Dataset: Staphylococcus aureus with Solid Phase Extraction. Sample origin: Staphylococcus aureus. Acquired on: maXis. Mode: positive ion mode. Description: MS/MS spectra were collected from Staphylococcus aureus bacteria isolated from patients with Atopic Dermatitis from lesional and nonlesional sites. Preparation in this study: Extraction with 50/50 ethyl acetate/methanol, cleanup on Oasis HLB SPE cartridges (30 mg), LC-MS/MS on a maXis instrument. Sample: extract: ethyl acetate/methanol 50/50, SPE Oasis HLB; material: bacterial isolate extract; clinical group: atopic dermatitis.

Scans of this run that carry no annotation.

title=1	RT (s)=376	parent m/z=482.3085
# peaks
244.0657/19.18
283.2034/13.59
283.2629/78.91
284.2671/29.13
327.2731/8.01
479.3669/9.71
479.5042/8.98
482.3051/100.00
$$$$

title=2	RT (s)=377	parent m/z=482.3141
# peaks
87.0439/20.30
244.0818/10.78
283.2630/100.00
284.2720/29.08
285.2534/10.28
286.2183/5.76
359.1970/10.03
402.3624/8.02
420.8682/12.03
443.1521/10.03
482.3183/67.68
$$$$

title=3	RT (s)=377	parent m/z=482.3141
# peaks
161.0201/18.91
216.9069/14.90
233.1162/5.44
238.8893/6.88
244.0851/7.45
283.2276/18.63
283.2634/100.00
284.2634/15.19
309.9312/8.31
315.0883/15.19
402.3671/9.45
422.0427/10.03
448.9758/8.88
482.3196/72.51
$$$$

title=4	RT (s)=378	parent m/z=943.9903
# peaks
301.9145/9.00
373.8253/6.92
392.9985/5.02
540.7257/5.19
601.0616/4.50
748.6028/4.50
767.4728/5.54
884.7791/7.96
943.9927/100.00
$$$$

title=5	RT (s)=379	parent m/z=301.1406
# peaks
245.3791/3.14
301.1408/100.00
$$$$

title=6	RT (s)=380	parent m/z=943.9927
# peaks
394.8522/7.63
410.9960/7.89
562.6872/5.26
640.7565/8.95
707.6110/11.32
847.0645/5.53
921.9827/9.47
941.4860/14.21
943.9833/100.00
$$$$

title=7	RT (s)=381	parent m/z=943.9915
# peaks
157.0513/10.06
360.9050/6.51
511.3045/5.33
544.1470/8.68
594.8925/5.92
611.7736/6.90
637.0833/7.30
731.6108/5.72
743.0186/7.50
758.3761/6.71
823.0093/6.90
941.0327/11.83
943.9968/100.00
$$$$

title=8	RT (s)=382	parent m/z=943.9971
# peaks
191.0584/9.18
407.2017/8.20
740.1684/8.01
769.0756/10.55
807.0591/9.38
884.0911/9.57
933.8805/2.73
943.9863/100.00
$$$$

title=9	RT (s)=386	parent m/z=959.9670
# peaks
255.9779/26.78
311.2954/17.86
321.1839/4.91
324.9825/31.25
376.7169/21.42
448.8873/16.52
508.6804/15.17
748.8635/16.08
864.8089/20.53
958.0018/10.71
959.9556/100.00
$$$$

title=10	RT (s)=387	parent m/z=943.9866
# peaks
364.0133/37.95
411.0346/70.68
626.1868/100.00
644.0180/39.67
713.2118/62.08
782.7643/18.97
814.3066/41.37
825.2615/43.10
829.9646/82.74
888.9647/53.45
928.1566/43.10
941.5062/43.10
$$$$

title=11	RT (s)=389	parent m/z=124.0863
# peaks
123.0977/12.19
124.0353/36.01
124.0582/24.93
124.0841/100.00
$$$$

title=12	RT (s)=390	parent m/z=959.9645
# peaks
247.1260/12.68
305.8420/14.70
340.8093/11.82
505.7752/14.40
566.1142/14.99
588.1023/16.14
698.7746/10.66
725.9986/10.66
777.4470/12.39
784.9797/7.78
819.8300/8.36
865.8761/12.96
897.3616/10.95
898.8950/11.53
956.2139/10.09
958.0123/33.42
958.1126/9.22
959.9666/100.00
$$$$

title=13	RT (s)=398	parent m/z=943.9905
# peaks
308.9005/7.41
363.0285/5.26
384.8690/5.46
429.7824/2.34
456.8079/2.92
488.9575/6.63
591.3077/4.48
708.2910/6.04
767.1241/6.43
826.8472/7.60
883.6974/3.31
889.0071/10.72
894.8678/6.63
934.6842/3.12
943.9973/100.00
$$$$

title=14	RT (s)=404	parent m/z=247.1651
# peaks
124.0660/20.08
124.0873/86.77
165.1086/17.94
199.9882/17.09
202.9432/16.66
207.1404/18.80
247.1617/100.00
$$$$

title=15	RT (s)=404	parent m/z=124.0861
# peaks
107.0591/16.77
124.0839/100.00
$$$$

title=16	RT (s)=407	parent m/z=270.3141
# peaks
99.0830/24.00
213.1166/9.84
270.3111/100.00
$$$$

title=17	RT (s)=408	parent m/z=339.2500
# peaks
164.9297/100.00
$$$$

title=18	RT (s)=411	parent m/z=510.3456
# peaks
183.1699/5.09
184.0836/6.96
244.0874/7.79
288.8889/4.57
311.2589/7.07
311.2942/90.53
312.2457/5.20
312.2934/15.49
313.2975/5.51
327.0823/3.95
454.2141/7.07
508.5688/6.86
510.3406/100.00
$$$$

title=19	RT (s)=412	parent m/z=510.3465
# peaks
109.0972/5.26
164.1248/13.16
164.1852/4.01
244.0750/9.40
291.1829/4.01
311.2925/97.36
312.2945/30.71
313.3095/11.03
496.3261/4.01
507.5251/4.89
510.3454/100.00
$$$$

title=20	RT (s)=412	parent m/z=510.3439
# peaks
244.0991/7.52
310.1590/6.47
311.2898/100.00
312.2863/11.75
316.1940/4.70
327.2101/9.17
430.3859/7.64
432.4029/5.06
453.2122/10.46
457.1493/6.35
508.3409/4.23
510.3467/63.02
$$$$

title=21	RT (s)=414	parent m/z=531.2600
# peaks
186.1058/8.97
222.0433/8.20
311.2986/61.52
323.2719/10.77
367.1773/13.33
375.1646/11.02
471.0434/3.59
487.2985/8.20
488.5729/8.97
511.3116/9.23
528.0723/11.79
531.2565/100.00
$$$$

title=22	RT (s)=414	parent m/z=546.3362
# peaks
239.7330/5.12
263.0433/11.22
264.0458/7.07
265.1033/6.34
279.1112/9.27
319.1153/11.46
375.1714/45.12
376.1629/32.93
431.2388/32.45
452.8480/4.39
470.2939/7.32
485.8127/8.54
487.1578/9.75
487.2983/100.00
488.2521/10.49
488.3063/43.65
509.2685/10.24
$$$$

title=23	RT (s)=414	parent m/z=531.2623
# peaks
320.0928/12.60
515.2258/6.80
531.2671/100.00
$$$$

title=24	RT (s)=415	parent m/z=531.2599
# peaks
179.0963/14.54
224.9819/9.62
311.2824/7.16
375.1642/10.96
411.8795/3.58
497.9811/8.95
516.2169/6.49
529.2842/8.95
531.2596/100.00
$$$$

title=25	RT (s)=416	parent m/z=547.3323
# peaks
178.9676/14.97
215.0401/12.07
263.0448/52.49
319.0562/15.75
319.1047/14.17
320.1252/19.17
375.1720/100.00
376.1873/27.03
431.2331/24.94
487.2507/4.46
487.3070/41.72
505.3288/6.82
509.2827/40.16
510.2559/5.51
545.3555/5.25
$$$$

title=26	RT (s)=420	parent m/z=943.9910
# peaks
410.9024/9.87
531.2601/24.89
564.2888/10.73
588.5339/5.15
631.0339/12.45
933.4338/6.01
943.9849/100.00
$$$$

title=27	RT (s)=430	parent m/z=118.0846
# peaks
118.0865/100.00
118.1762/5.22
118.2090/7.23
118.2952/10.04
118.5213/5.22
$$$$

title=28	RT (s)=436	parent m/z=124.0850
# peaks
123.9638/8.61
124.0374/17.57
124.0852/100.00
124.4638/2.70
$$$$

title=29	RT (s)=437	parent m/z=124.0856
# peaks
123.0875/11.52
124.0373/11.33
124.0863/100.00
124.1627/4.39
$$$$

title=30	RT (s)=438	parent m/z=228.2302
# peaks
97.1005/33.18
228.2307/100.00
$$$$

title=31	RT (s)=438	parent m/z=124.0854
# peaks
122.9644/8.95
124.0433/10.74
124.0860/100.00
124.2464/2.58
$$$$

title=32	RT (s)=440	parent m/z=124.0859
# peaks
124.0482/17.35
124.0901/100.00
$$$$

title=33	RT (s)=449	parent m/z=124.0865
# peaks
124.0284/1.98
124.0845/100.00
$$$$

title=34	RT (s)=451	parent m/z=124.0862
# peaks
124.0374/17.18
124.0878/100.00
124.1459/4.60
$$$$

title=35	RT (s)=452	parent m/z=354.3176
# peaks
99.0541/19.91
131.0901/21.80
141.0979/19.43
164.9187/26.54
172.0903/25.59
209.2096/24.17
230.1427/24.17
254.2890/9.95
267.7813/5.21
313.3032/19.43
314.2969/27.95
331.2956/100.00
332.3075/54.49
333.3120/21.80
354.3166/27.03
$$$$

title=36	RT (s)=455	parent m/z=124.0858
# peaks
124.0426/14.34
124.0857/100.00
124.4690/4.22
$$$$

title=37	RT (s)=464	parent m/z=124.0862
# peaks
123.8409/13.33
124.0358/2.67
124.0851/100.00
124.2955/4.57
$$$$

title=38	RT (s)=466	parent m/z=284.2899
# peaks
139.1139/10.40
143.1123/8.32
198.8626/6.59
230.2161/4.85
284.2904/100.00
$$$$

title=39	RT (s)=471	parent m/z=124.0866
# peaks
123.0896/20.64
123.8543/12.84
124.0236/8.48
124.0855/100.00
$$$$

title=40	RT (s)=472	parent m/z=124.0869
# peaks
123.0943/16.63
124.0329/19.91
124.0873/100.00
$$$$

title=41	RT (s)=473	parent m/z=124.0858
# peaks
105.7668/13.00
124.0857/100.00
$$$$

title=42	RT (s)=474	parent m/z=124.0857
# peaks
104.5510/1.46
113.9583/6.63
124.0838/100.00
$$$$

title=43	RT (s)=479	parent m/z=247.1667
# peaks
80.9448/8.87
124.0846/100.00
125.0884/7.76
148.0818/4.28
247.1694/55.62
$$$$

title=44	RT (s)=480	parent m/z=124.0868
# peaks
123.0935/6.99
124.0414/11.93
124.0868/100.00
$$$$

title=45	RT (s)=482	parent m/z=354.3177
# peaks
99.1198/20.69
117.0711/10.69
131.0857/16.21
186.8807/16.55
257.2413/13.10
267.2687/16.89
285.8116/13.79
313.2978/13.79
327.2499/10.35
328.0367/14.48
331.3044/100.00
332.3045/52.73
352.2099/11.72
352.3396/5.52
$$$$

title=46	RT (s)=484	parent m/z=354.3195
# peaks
83.0306/19.51
97.1028/23.34
121.0672/23.00
131.0890/16.72
230.1514/22.30
238.8486/12.89
266.1320/15.67
313.2953/30.66
314.2924/13.94
315.2829/16.38
316.0746/15.67
331.3023/100.00
332.2999/16.72
349.3166/20.91
354.3183/33.79
$$$$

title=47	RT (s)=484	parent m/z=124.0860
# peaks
83.0510/10.16
124.0860/100.00
$$$$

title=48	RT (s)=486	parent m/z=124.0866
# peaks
115.9654/5.60
124.0874/100.00
$$$$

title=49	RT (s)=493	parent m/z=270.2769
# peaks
97.0657/6.45
270.2780/100.00
$$$$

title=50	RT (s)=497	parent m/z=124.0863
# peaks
123.0932/12.90
124.0197/4.92
124.0857/100.00
$$$$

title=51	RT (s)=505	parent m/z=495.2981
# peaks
263.8438/22.11
270.3080/23.13
313.1791/23.80
495.2922/100.00
$$$$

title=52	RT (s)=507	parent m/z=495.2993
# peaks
207.0676/16.03
237.0460/15.27
269.8636/9.92
358.1672/14.12
479.4151/11.83
495.2980/100.00
$$$$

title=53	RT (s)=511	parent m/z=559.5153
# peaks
335.1565/74.47
417.1497/80.82
418.9797/89.37
541.4144/48.93
557.4280/100.00
$$$$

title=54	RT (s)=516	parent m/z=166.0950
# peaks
148.0825/17.33
166.0967/100.00
$$$$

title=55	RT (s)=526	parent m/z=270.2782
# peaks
204.0797/5.64
225.2154/6.70
243.1296/10.58
254.2589/6.00
268.1586/5.64
270.2792/100.00
$$$$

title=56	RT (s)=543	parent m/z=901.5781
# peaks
192.8967/3.52
253.1085/4.16
300.2596/6.87
347.0980/7.59
365.0952/6.15
368.7337/3.71
394.8189/5.24
405.1498/10.22
406.1379/7.23
499.3749/3.34
631.3302/7.96
645.3278/18.98
646.3420/7.59
659.3604/10.94
660.3781/5.43
673.3900/4.07
677.4388/3.98
901.5867/100.00
$$$$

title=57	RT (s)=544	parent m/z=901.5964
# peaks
215.1569/28.92
233.1663/26.96
279.1689/21.08
285.2480/21.08
365.1057/24.52
405.1328/30.88
421.1367/28.43
467.3869/20.59
538.5251/22.56
557.4963/24.01
632.3232/25.97
645.3419/100.00
660.3693/28.43
673.3872/53.92
688.8918/24.52
730.0454/24.52
894.6706/22.05
896.2391/18.63
$$$$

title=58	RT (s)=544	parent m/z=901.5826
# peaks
286.2415/6.53
314.2527/7.12
314.2767/4.87
330.2037/6.34
348.7921/5.26
405.1394/4.68
421.2151/3.61
530.0038/3.99
557.4991/4.87
572.8912/3.90
643.4844/4.58
645.3301/8.48
645.3972/4.87
646.3465/7.12
647.3162/4.87
659.3495/11.89
673.3692/5.85
901.5835/100.00
$$$$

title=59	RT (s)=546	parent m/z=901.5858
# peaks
87.0445/6.56
213.1508/5.00
284.8084/6.23
371.2246/5.56
402.0777/5.23
405.1395/10.24
467.2694/5.56
480.2252/5.12
485.3619/4.67
551.4548/5.12
567.5197/8.12
577.4349/4.56
645.2914/8.01
645.3448/24.48
659.3768/8.23
899.4685/6.67
900.0659/4.45
901.5802/100.00
$$$$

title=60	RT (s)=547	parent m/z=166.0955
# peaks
125.0903/14.42
166.0949/100.00
$$$$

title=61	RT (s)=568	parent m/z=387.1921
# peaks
100.0870/14.00
107.9665/10.75
165.1558/10.75
219.1071/11.75
283.1302/12.25
304.3098/11.75
329.1974/8.50
339.3120/6.75
385.0817/8.50
385.2626/16.75
387.1964/100.00
$$$$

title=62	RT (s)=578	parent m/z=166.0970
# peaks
124.0866/15.87
166.0975/100.00
$$$$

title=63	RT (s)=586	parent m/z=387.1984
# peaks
269.1372/11.80
281.1105/16.66
340.9382/20.84
385.2606/13.89
387.1960/100.00
$$$$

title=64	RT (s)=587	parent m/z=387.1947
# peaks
257.0225/18.58
341.1850/12.68
342.7542/12.98
385.1647/12.98
385.2476/15.64
387.1981/100.00
$$$$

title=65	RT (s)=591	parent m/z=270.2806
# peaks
143.1117/17.47
270.2797/100.00
$$$$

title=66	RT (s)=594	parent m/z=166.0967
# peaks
124.0762/18.74
124.0881/17.00
125.0760/6.30
149.0797/12.29
166.0990/100.00
$$$$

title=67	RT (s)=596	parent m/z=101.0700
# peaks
101.0693/100.00
101.2073/2.13
101.2786/4.03
101.4582/3.58
$$$$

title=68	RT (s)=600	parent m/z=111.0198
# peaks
77.9923/61.43
79.0191/39.67
87.0045/56.54
88.0027/35.86
90.9474/35.33
97.0287/28.27
99.0122/100.00
100.0249/9.78
101.9456/36.96
111.0175/35.33
$$$$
